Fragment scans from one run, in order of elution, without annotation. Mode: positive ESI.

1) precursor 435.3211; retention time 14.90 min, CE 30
51.3750 29 | 54.4948 35 | 57.1957 37 | 67.8188 33 | 78.7120 35 | 88.9705 38 | 92.0105 100 | 111.3321 45 | 196.4307 43 | 305.6403 48 | 351.5988 52

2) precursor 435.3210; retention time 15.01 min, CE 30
51.8979 67 | 67.9800 79 | 144.8401 87 | 174.0818 97 | 265.3034 100 | 335.6693 100 | 347.2595 95

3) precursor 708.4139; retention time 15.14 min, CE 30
88.1117 100

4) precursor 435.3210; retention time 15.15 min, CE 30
52.6568 80 | 58.3708 75 | 63.5525 80 | 82.1577 80 | 85.1982 89 | 272.4001 100

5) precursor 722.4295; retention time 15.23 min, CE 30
102.1273 100

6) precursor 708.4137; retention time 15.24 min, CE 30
88.1119 100

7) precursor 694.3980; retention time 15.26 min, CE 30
56.0798 6 | 74.0962 100 | 92.0093 14 | 121.0706 8 | 130.9429 10 | 355.3932 12 | 510.0231 10

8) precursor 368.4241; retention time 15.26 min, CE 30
92.0081 3 | 97.0072 2 | 121.8857 2 | 170.1131 2 | 246.1631 2 | 300.7638 3 | 368.4232 100

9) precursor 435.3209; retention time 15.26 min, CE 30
50.5078 62 | 55.3954 77 | 74.6085 78 | 92.0226 91 | 95.6019 90 | 112.7153 92 | 129.2327 83 | 129.2417 79 | 135.6474 87 | 195.0720 89 | 431.6700 100

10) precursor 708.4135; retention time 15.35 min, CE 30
88.1119 100

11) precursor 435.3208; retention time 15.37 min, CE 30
92.0084 100 | 102.9375 72 | 102.9569 81 | 121.1116 79

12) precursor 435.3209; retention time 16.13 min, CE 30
56.5592 19 | 60.7564 19 | 92.0096 100 | 93.5839 24 | 105.4085 24 | 149.0245 29 | 284.4339 27 | 352.8303 26

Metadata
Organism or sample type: Mus musculus
Acquired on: Thermo Q Exactive Orbitrap
Preparation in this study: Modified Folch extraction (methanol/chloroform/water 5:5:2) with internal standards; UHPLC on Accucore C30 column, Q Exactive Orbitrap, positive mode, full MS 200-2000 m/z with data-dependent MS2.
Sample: time: 96 h; material: differentiated adipocytes (cultured cells); dose: 100 uM; treatment: branched-chain fatty acid mix (iso-FA 16:0, iso-FA 17:0, anteiso-FA 17:0); genotype: wild type; strain: 3T3-L1
Project: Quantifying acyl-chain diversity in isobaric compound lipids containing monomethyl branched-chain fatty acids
